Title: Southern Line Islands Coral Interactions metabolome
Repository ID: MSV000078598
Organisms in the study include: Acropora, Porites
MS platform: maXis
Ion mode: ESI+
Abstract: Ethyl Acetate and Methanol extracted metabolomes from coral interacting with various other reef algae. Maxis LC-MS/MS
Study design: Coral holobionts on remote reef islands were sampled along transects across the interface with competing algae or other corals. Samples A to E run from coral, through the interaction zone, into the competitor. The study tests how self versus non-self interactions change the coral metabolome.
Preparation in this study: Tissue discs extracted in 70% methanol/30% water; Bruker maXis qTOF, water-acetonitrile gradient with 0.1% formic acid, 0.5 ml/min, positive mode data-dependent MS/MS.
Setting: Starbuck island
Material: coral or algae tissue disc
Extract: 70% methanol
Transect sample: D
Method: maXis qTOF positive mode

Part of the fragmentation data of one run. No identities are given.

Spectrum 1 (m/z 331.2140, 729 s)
m/z (Th)|I(rel)
91.057|567
103.956|584
108.084|1000
109.104|517
115.073|700
129.057|550
137.106|684
138.113|567
139.066|617
146.098|633
153.040|250
161.099|633
175.113|600
203.105|717
207.095|517
207.136|267
233.195|483
242.046|684
245.181|584
265.104|350
268.139|550
271.150|700
273.149|584
274.150|884
275.123|650
275.153|717
312.319|500
329.185|450

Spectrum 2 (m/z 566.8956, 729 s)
m/z (Th)|I(rel)
125.132|63
158.966|203
175.150|73
177.163|65
212.208|67
226.916|75
226.951|1000
237.185|65
254.283|94
257.272|66
261.088|67
282.314|137
283.324|101
284.297|120
286.334|62
335.145|66
361.288|66
362.924|74
476.229|66
488.548|66
497.347|67
510.549|110
511.559|90
524.831|70
551.368|71
564.366|113
564.419|66
565.345|151

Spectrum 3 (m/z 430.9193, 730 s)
m/z (Th)|I(rel)
50.938|278
90.976|218
123.044|245
158.965|1000
179.139|204
226.954|736
251.169|241
254.146|213
262.156|222
277.140|208
289.173|306
293.126|218
301.147|208
315.202|204
349.200|208
359.258|199
361.268|199
363.182|199
363.295|241
367.270|231
371.221|292
374.295|227
385.179|199
385.244|231
387.290|213
387.317|315
429.238|264
429.288|287

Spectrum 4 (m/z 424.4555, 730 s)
m/z (Th)|I(rel)
70.900|126
123.045|165
130.154|132
137.097|152
151.145|148
158.960|142
172.170|697
176.128|142
179.102|129
181.990|139
189.060|142
200.205|142
217.074|132
223.094|132
237.112|139
249.170|132
251.166|158
256.165|135
275.159|187
278.142|135
335.186|132
335.239|139
348.925|158
349.163|139
359.213|145
365.270|158
422.210|161
424.450|1000

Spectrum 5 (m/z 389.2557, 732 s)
m/z (Th)|I(rel)
132.987|67
133.095|74
134.033|71
165.056|85
167.064|67
175.113|98
177.094|72
197.879|65
199.110|87
205.078|92
208.978|67
217.129|87
219.069|83
219.100|80
251.093|74
251.121|74
295.194|78
299.130|78
318.198|67
321.127|71
331.134|72
333.136|74
341.202|125
349.196|80
369.175|76
387.190|129
387.229|74
389.251|1000

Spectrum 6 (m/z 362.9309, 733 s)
m/z (Th)|I(rel)
76.017|76
123.044|85
123.117|113
124.055|76
125.062|76
158.964|384
159.966|80
167.066|102
177.049|85
192.071|78
193.077|78
217.124|98
226.954|172
227.963|78
233.073|82
237.147|82
240.762|95
251.128|82
283.877|78
293.146|82
295.149|104
300.136|83
301.178|83
317.124|78
346.213|80
361.159|96
361.223|395
361.272|1000

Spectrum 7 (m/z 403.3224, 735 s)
m/z (Th)|I(rel)
132.098|184
135.003|256
178.099|211
190.061|193
191.074|184
236.148|188
249.085|211
256.168|220
259.114|197
273.188|229
314.204|188
315.231|179
315.857|188
319.219|197
323.984|287
333.169|197
336.228|184
343.195|211
347.036|215
347.262|184
348.171|188
349.216|179
359.196|206
373.241|175
400.344|215
401.188|413
401.298|229
403.317|1000

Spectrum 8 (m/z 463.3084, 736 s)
m/z (Th)|I(rel)
90.975|627
123.040|791
142.130|517
150.065|571
193.085|539
221.116|561
235.121|539
237.114|539
268.123|594
273.172|539
307.219|506
319.226|506
321.239|780
323.218|517
325.132|506
341.206|495
345.203|637
348.380|517
351.138|571
363.288|616
375.212|583
389.246|495
401.306|682
405.225|692
417.311|517
461.284|1000
461.317|747
461.350|846

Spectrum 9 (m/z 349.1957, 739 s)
m/z (Th)|I(rel)
110.106|549
123.040|761
123.087|620
125.017|606
136.111|563
137.097|803
151.072|549
163.072|592
173.081|493
182.039|437
209.085|549
233.116|408
235.131|606
249.117|507
251.113|465
261.146|507
279.172|408
289.150|690
291.232|634
292.167|577
293.123|366
301.856|423
303.241|563
331.178|521
347.179|1000
347.210|451
347.217|394
347.255|535

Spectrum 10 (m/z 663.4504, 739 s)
m/z (Th)|I(rel)
165.128|589
189.044|489
199.007|544
220.100|533
277.224|544
291.123|800
293.205|533
317.164|500
349.250|633
360.297|578
362.929|578
366.909|567
381.247|567
383.376|489
423.251|500
429.366|556
446.038|567
495.264|711
520.173|656
522.609|544
551.323|733
607.391|600
619.362|522
623.217|611
660.369|500
661.382|567
661.450|1000
661.573|578

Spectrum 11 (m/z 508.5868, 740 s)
m/z (Th)|I(rel)
151.157|60
181.081|60
226.952|89
236.147|59
237.114|59
242.279|67
243.122|62
254.286|121
256.268|60
258.298|85
259.162|63
265.141|71
270.320|110
284.300|59
335.196|62
339.118|66
351.183|64
357.236|59
357.383|63
381.154|62
441.295|60
449.326|58
464.515|266
490.719|66
505.333|240
505.508|58
506.336|326
508.581|1000

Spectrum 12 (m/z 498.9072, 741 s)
m/z (Th)|I(rel)
110.104|153
113.058|112
125.140|146
130.163|161
158.965|1000
177.084|117
181.084|140
193.052|125
193.210|158
203.031|112
226.949|753
228.958|117
237.212|112
243.060|127
254.284|216
282.313|114
285.126|112
291.228|135
305.174|125
309.157|125
331.225|114
345.248|122
361.155|114
478.540|151
495.569|447
496.333|514
496.545|657
496.833|114

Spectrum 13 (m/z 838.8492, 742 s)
m/z (Th)|I(rel)
117.087|152
158.962|156
226.953|469
239.061|137
294.940|223
307.076|134
323.233|143
325.107|140
362.928|381
363.928|244
430.916|1000
431.931|253
432.920|140
473.376|177
498.906|262
522.592|213
524.617|143
529.465|143
564.002|137
566.894|308
567.890|171
634.893|134
636.910|134
693.650|140
741.722|152
767.627|137
834.597|177
835.699|213

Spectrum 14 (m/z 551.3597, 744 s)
m/z (Th)|I(rel)
90.979|126
184.037|120
185.986|138
222.088|141
242.288|123
251.094|131
254.285|551
255.285|192
256.264|159
263.157|120
266.116|120
282.314|400
326.342|120
345.296|149
384.202|141
430.934|159
435.462|118
436.505|118
449.322|126
464.514|174
492.552|244
519.378|144
531.523|120
549.297|187
549.359|377
549.407|236
549.446|128
551.355|1000

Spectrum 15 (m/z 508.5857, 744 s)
m/z (Th)|I(rel)
117.093|79
123.047|87
137.097|79
158.965|92
175.121|90
217.080|81
254.279|125
263.154|87
270.314|79
273.103|79
282.310|85
294.098|85
317.128|96
371.168|107
376.335|92
400.252|94
443.299|127
464.523|179
465.528|155
492.512|134
505.336|291
505.429|103
505.521|81
505.833|85
506.337|333
506.395|88
506.544|92
508.580|1000

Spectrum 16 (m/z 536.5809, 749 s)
m/z (Th)|I(rel)
109.100|260
111.113|276
232.053|362
254.281|579
256.263|719
260.159|346
280.120|254
284.293|687
285.293|362
305.296|384
307.138|254
312.312|249
319.148|254
323.146|254
323.175|292
335.261|254
341.169|303
393.191|254
469.379|292
490.529|286
493.547|260
533.334|551
533.387|400
533.544|265
534.365|362
534.459|249
534.541|276
536.573|1000

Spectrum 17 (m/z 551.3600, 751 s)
m/z (Th)|I(rel)
158.960|169
179.107|158
211.038|158
218.928|202
226.259|261
235.150|169
254.283|541
266.314|162
269.304|177
279.115|188
282.320|404
283.059|173
295.184|162
301.216|165
349.275|162
356.397|165
365.205|177
408.255|180
464.520|235
477.215|165
483.523|217
487.395|165
492.564|268
493.557|302
520.340|184
548.626|173
549.365|239
551.358|1000

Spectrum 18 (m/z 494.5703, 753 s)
m/z (Th)|I(rel)
90.975|41
101.073|35
158.963|113
177.086|39
185.037|37
195.095|42
223.062|36
226.948|53
234.165|38
235.089|38
244.274|40
254.284|56
262.153|37
270.318|38
277.216|37
281.117|37
286.313|42
309.161|43
321.238|38
333.271|37
357.179|43
381.231|37
405.224|43
406.841|38
423.221|43
427.198|43
492.296|63
494.563|1000

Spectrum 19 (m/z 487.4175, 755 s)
m/z (Th)|I(rel)
123.035|988
219.093|605
219.146|640
226.953|721
239.125|535
245.115|593
263.166|581
264.165|547
275.146|500
287.216|512
293.119|535
295.153|512
313.195|884
317.071|616
333.136|512
345.188|500
362.112|616
373.244|500
377.281|605
399.302|628
421.299|593
425.193|547
429.263|593
431.208|698
485.249|640
485.286|1000
485.352|663
485.391|988

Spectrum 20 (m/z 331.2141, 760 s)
m/z (Th)|I(rel)
121.084|887
122.115|1000
179.116|484
213.113|532
215.100|323
263.125|516
273.169|371
275.123|806
276.200|500
284.055|548
292.122|387
315.185|177
329.208|612
329.323|226

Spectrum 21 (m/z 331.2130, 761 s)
m/z (Th)|I(rel)
119.085|357
123.082|307
130.068|416
137.095|456
139.073|446
141.128|396
150.095|406
162.139|475
165.064|317
194.093|386
195.099|406
197.122|376
205.018|238
240.267|297
241.047|466
246.132|327
252.778|267
273.124|644
274.157|495
275.146|267
289.143|297
292.956|297
293.147|347
303.196|357
314.183|416
315.177|416
315.190|257
329.192|1000

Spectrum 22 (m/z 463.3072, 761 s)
m/z (Th)|I(rel)
106.858|116
111.008|131
111.080|113
121.063|100
155.071|122
158.964|116
175.105|100
176.147|109
186.087|111
193.191|107
231.088|116
265.104|109
291.171|102
305.241|131
329.200|104
347.262|169
361.199|109
362.266|158
375.243|162
387.150|116
399.280|131
443.337|104
460.348|124
461.208|129
461.277|218
461.321|169
461.359|316
463.300|1000

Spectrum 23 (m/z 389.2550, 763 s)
m/z (Th)|I(rel)
118.979|76
161.091|76
163.068|78
188.995|115
193.082|86
221.854|86
231.848|86
241.864|76
255.061|76
261.139|82
262.218|118
263.134|74
271.150|82
283.153|90
286.145|84
286.351|80
287.165|80
299.203|94
303.237|92
331.189|126
343.065|84
345.292|80
347.800|103
369.237|76
386.374|97
387.240|212
387.283|115
389.250|1000

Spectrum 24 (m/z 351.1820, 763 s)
m/z (Th)|I(rel)
119.081|293
123.082|361
137.095|384
158.961|316
160.034|203
192.110|218
193.083|323
195.096|263
208.096|263
209.111|286
211.055|150
211.090|218
217.077|301
227.129|158
235.093|301
239.120|308
250.293|135
261.104|195
289.180|331
291.157|301
291.225|180
293.167|241
306.860|113
321.182|346
335.142|165
340.828|308
349.153|263
349.185|1000

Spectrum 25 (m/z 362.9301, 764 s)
m/z (Th)|I(rel)
69.937|135
90.976|146
158.965|1000
159.961|124
161.976|122
177.092|116
181.083|149
193.081|238
219.032|124
222.121|149
225.121|119
226.856|157
226.953|184
237.151|135
248.304|173
251.132|149
265.090|127
277.187|146
289.221|132
303.165|122
305.178|168
307.198|111
321.214|159
360.263|114
360.335|119
361.163|305
361.233|889
361.272|765

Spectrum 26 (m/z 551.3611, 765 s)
m/z (Th)|I(rel)
109.102|317
123.044|634
226.251|584
254.281|936
255.289|408
259.970|387
266.291|310
281.101|303
282.270|394
282.313|1000
282.343|380
298.315|303
317.206|338
354.098|359
358.395|317
373.287|317
378.191|317
413.260|303
437.245|359
458.328|549
464.529|345
487.462|310
492.552|430
532.451|352
548.361|486
549.347|929
549.428|408
549.635|303

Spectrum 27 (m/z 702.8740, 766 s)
m/z (Th)|I(rel)
158.968|76
165.087|67
183.136|67
193.188|71
226.951|1000
228.970|64
261.111|67
263.137|70
279.219|64
294.934|139
305.254|79
308.158|66
362.928|332
375.193|64
379.260|64
389.302|71
430.912|263
448.388|83
465.446|81
557.441|64
602.454|80
677.453|73
699.557|66
699.990|91
700.491|120
700.627|147
700.680|69
700.724|114

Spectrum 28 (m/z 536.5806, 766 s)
m/z (Th)|I(rel)
141.092|333
156.170|306
158.969|436
193.088|387
226.958|274
244.265|280
249.161|296
254.284|1000
270.308|269
279.149|290
282.320|484
284.296|516
285.308|371
305.202|280
333.199|339
391.217|280
408.783|285
438.266|306
460.375|280
482.530|274
493.556|365
495.264|301
497.269|393
527.644|290
534.552|371
534.590|371
534.818|387
536.576|645

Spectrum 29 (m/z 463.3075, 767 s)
m/z (Th)|I(rel)
107.965|124
111.005|124
111.078|124
124.882|109
130.163|109
152.155|114
158.961|182
195.094|119
226.087|121
257.077|129
260.908|112
279.170|119
296.236|121
335.185|175
347.264|121
348.268|126
349.236|124
389.262|143
393.244|121
401.217|117
405.238|206
405.286|119
447.236|124
460.347|119
461.281|148
461.356|219
461.437|136
463.302|1000

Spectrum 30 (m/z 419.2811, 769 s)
m/z (Th)|I(rel)
103.987|115
133.063|115
137.099|104
194.093|108
208.179|99
219.138|108
222.085|122
235.141|99
236.119|124
249.182|128
279.145|108
297.123|101
305.209|101
306.218|106
315.224|131
329.218|108
331.211|99
351.171|101
357.262|99
359.259|117
362.238|115
373.253|99
378.377|104
417.257|360
417.298|480
417.335|113
417.368|142
419.277|1000

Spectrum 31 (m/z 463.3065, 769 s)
m/z (Th)|I(rel)
96.087|116
111.042|84
155.063|88
181.092|88
207.067|88
207.187|86
211.058|88
221.167|132
237.108|98
242.281|94
258.077|100
261.040|92
263.153|98
291.123|84
298.167|94
303.269|94
320.159|110
321.253|92
361.276|88
367.652|94
379.345|98
410.249|88
444.383|88
460.310|150
461.266|254
461.297|374
461.359|300
463.303|1000

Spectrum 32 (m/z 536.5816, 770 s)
m/z (Th)|I(rel)
97.102|249
133.001|182
137.130|178
210.212|174
245.102|171
252.954|178
254.281|345
256.264|530
257.270|256
258.281|171
268.295|167
269.314|174
276.134|185
282.318|399
284.299|459
285.301|299
292.060|178
298.306|171
435.307|178
446.381|171
483.553|256
495.268|359
496.283|167
520.581|192
533.454|214
534.327|384
534.850|189
536.575|1000

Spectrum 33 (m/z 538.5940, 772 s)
m/z (Th)|I(rel)
119.846|234
125.135|196
191.104|213
201.059|187
203.099|226
207.155|213
240.102|217
254.279|770
256.263|532
257.268|196
282.318|281
284.293|541
285.294|238
405.301|255
459.883|247
463.292|217
472.379|208
475.395|221
482.529|315
483.553|226
490.537|247
492.552|426
493.559|221
496.266|260
504.427|192
535.336|217
536.579|809
538.591|1000

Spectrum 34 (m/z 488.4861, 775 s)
m/z (Th)|I(rel)
139.071|485
158.963|505
159.969|435
171.099|435
215.023|435
216.034|426
217.057|495
235.132|495
253.179|416
263.122|455
317.149|445
331.301|495
333.240|485
350.161|416
371.244|416
372.165|435
401.192|435
401.344|485
415.242|515
422.211|416
427.326|445
429.255|445
429.394|505
430.343|732
474.372|435
486.214|574
486.350|554
486.396|1000

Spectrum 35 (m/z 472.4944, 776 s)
m/z (Th)|I(rel)
106.949|123
115.069|116
116.054|239
117.059|93
121.061|120
122.099|95
137.052|118
172.116|214
172.147|118
221.146|109
223.098|95
231.054|93
292.115|125
318.228|102
337.156|168
347.147|105
385.266|109
386.202|98
387.326|107
388.313|114
416.367|93
429.261|93
439.283|105
453.245|102
469.365|107
469.499|95
470.332|95
472.490|1000

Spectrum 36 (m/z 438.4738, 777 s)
m/z (Th)|I(rel)
90.053|372
99.082|354
105.955|354
125.064|478
130.159|443
165.130|354
214.218|496
217.122|407
221.185|380
236.138|416
242.251|354
243.144|460
251.132|389
291.198|416
307.230|452
309.167|389
319.163|416
331.200|345
339.155|363
349.175|372
349.242|354
366.145|380
369.223|363
371.157|1000
373.095|469
391.852|336
420.255|363
435.371|513

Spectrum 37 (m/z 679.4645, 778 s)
m/z (Th)|I(rel)
174.138|188
219.209|181
226.952|289
263.076|166
270.978|303
315.094|162
320.990|166
324.989|159
341.023|177
397.232|155
408.272|170
455.410|184
515.047|162
541.153|170
551.323|260
591.475|162
607.394|325
608.381|177
642.544|170
663.451|209
664.442|224
675.378|191
677.412|256
677.426|173
677.445|303
677.498|177
677.667|166
679.459|1000

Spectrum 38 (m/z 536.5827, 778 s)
m/z (Th)|I(rel)
109.100|180
158.964|224
163.078|212
226.949|312
254.284|340
256.266|284
275.156|196
282.320|404
284.298|692
287.032|180
293.136|192
321.282|224
334.337|192
341.302|188
348.272|188
355.170|184
376.289|196
435.209|184
464.510|196
478.539|256
489.402|200
492.560|304
520.581|184
521.368|184
533.251|184
534.335|224
534.538|268
536.581|1000

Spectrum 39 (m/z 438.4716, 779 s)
m/z (Th)|I(rel)
123.118|233
124.087|199
137.023|228
137.088|214
137.141|243
144.185|243
177.086|223
186.186|209
189.085|219
193.076|204
195.107|243
214.220|364
219.141|214
228.246|277
255.166|219
259.168|219
261.114|209
263.089|223
301.172|214
307.090|209
322.139|228
323.190|238
372.169|369
379.264|219
381.169|243
436.250|330
436.303|228
438.467|1000

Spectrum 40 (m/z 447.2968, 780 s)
m/z (Th)|I(rel)
123.080|99
137.097|94
158.967|83
179.078|79
180.985|81
183.066|83
191.102|81
220.105|86
221.148|86
222.218|79
259.021|94
262.237|97
263.172|85
275.123|85
279.152|81
291.163|145
318.718|79
321.199|94
377.258|136
385.189|129
385.256|107
391.276|92
399.225|85
429.295|86
445.270|151
445.339|320
445.399|118
447.291|1000

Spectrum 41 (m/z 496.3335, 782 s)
m/z (Th)|I(rel)
124.046|62
158.966|284
169.092|47
177.083|49
179.107|57
226.952|1000
243.308|53
254.251|45
257.134|45
257.258|57
261.113|50
267.068|46
270.082|45
295.188|49
307.149|46
323.192|45
336.191|49
362.926|121
413.289|56
469.485|50
477.258|49
478.481|65
478.510|47
493.237|48
493.311|81
494.363|45
494.564|635
496.326|181

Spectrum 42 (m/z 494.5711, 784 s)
m/z (Th)|I(rel)
97.099|88
158.963|250
179.182|99
181.081|88
188.891|92
208.892|105
212.103|138
217.124|97
225.115|90
226.951|1000
254.295|101
264.103|95
291.146|88
307.144|112
310.138|142
352.100|97
361.280|95
362.933|168
363.792|95
381.791|92
447.156|92
459.270|95
460.759|103
471.796|88
491.364|127
492.239|92
492.304|178
494.567|841

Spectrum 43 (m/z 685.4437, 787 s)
m/z (Th)|I(rel)
100.077|375
123.044|437
139.080|393
153.163|455
158.961|625
174.939|437
216.923|491
221.119|420
226.953|920
266.197|420
275.123|384
286.300|410
303.223|384
342.873|491
361.234|482
362.921|420
373.094|491
388.215|384
404.908|375
411.116|375
416.281|473
425.209|393
520.662|464
531.462|420
568.453|384
612.525|393
683.627|1000
683.692|643

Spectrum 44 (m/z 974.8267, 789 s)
m/z (Th)|I(rel)
158.961|152
191.077|123
226.952|1000
227.953|86
242.936|115
294.941|94
362.925|721
363.936|88
365.168|84
381.048|94
430.916|990
432.927|121
434.001|96
462.337|100
498.904|340
499.915|102
500.916|127
566.889|922
567.890|107
587.231|86
634.879|369
635.874|100
702.873|436
703.843|133
706.844|154
722.785|88
733.020|88
770.847|125

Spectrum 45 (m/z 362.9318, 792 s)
m/z (Th)|I(rel)
90.979|99
90.998|141
99.046|138
123.071|128
136.076|128
137.055|151
158.964|1000
159.968|147
160.967|151
163.070|109
186.100|135
186.119|151
203.052|160
205.066|103
226.951|410
229.110|173
231.841|147
295.113|135
297.085|99
297.164|138
301.138|154
301.223|103
303.133|131
306.162|106
317.131|93
329.192|119
347.173|103
360.289|119

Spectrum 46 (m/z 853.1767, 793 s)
m/z (Th)|I(rel)
117.093|387
226.953|1000
238.953|353
242.922|614
243.923|361
306.902|420
310.913|344
317.174|336
349.174|370
362.924|630
369.156|361
378.897|580
424.901|353
430.915|488
442.878|462
446.892|849
447.083|387
473.240|353
473.387|446
484.827|353
498.907|361
508.835|403
517.356|336
524.848|412
552.824|353
620.822|370
785.512|403
809.008|344

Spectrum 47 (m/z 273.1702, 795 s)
m/z (Th)|I(rel)
105.920|226
110.066|300
112.925|263
121.000|337
130.936|221
140.916|400
141.037|200
143.125|232
150.981|205
152.993|200
158.928|1000
166.029|258
167.934|221
168.942|216
170.932|200
176.939|221
182.100|216
186.918|368
189.024|237
192.908|195
197.036|221
204.113|195
204.931|279
205.092|284
234.952|321
250.937|226
254.844|200
258.118|242

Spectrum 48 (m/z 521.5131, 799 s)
m/z (Th)|I(rel)
232.926|251
235.126|270
252.739|251
261.184|258
262.121|294
339.187|258
377.153|251
388.701|264
395.478|307
407.162|282
413.264|282
420.874|270
424.450|258
438.932|270
439.286|386
441.851|331
442.483|534
449.296|319
451.494|307
451.987|558
489.357|301
492.841|245
498.489|1000
498.997|276
507.498|276
517.904|282
519.297|276
519.713|294

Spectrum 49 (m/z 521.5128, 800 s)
m/z (Th)|I(rel)
137.057|372
170.974|447
184.107|617
225.109|479
289.143|426
309.119|468
320.126|383
377.467|564
386.468|553
395.476|521
404.856|415
416.785|500
424.463|617
433.822|542
435.370|383
436.824|575
438.211|479
442.485|1000
443.501|500
447.956|532
451.475|511
451.996|447
460.806|532
480.481|521
480.818|447
497.252|404
498.482|415
514.396|575

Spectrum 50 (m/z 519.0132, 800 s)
m/z (Th)|I(rel)
95.007|476
275.152|732
279.118|488
292.176|537
324.887|537
344.863|476
359.213|476
394.788|537
407.355|524
416.777|476
417.268|512
420.825|488
422.820|488
424.479|500
428.203|500
433.482|500
434.813|512
442.479|780
442.986|476
446.857|561
451.498|1000
456.667|598
480.486|476
485.964|488
498.481|610
507.494|744
508.486|512
516.515|671

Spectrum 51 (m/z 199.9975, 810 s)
m/z (Th)|I(rel)
79.949|160
96.936|360
112.958|368
116.929|296
120.956|680
124.948|272
138.964|944
140.956|904
141.959|272
152.909|72
154.998|296
156.967|1000
157.829|104
157.954|352
158.970|368
168.932|408
174.975|248
176.985|360
177.985|240
178.971|144
190.937|304
193.099|48
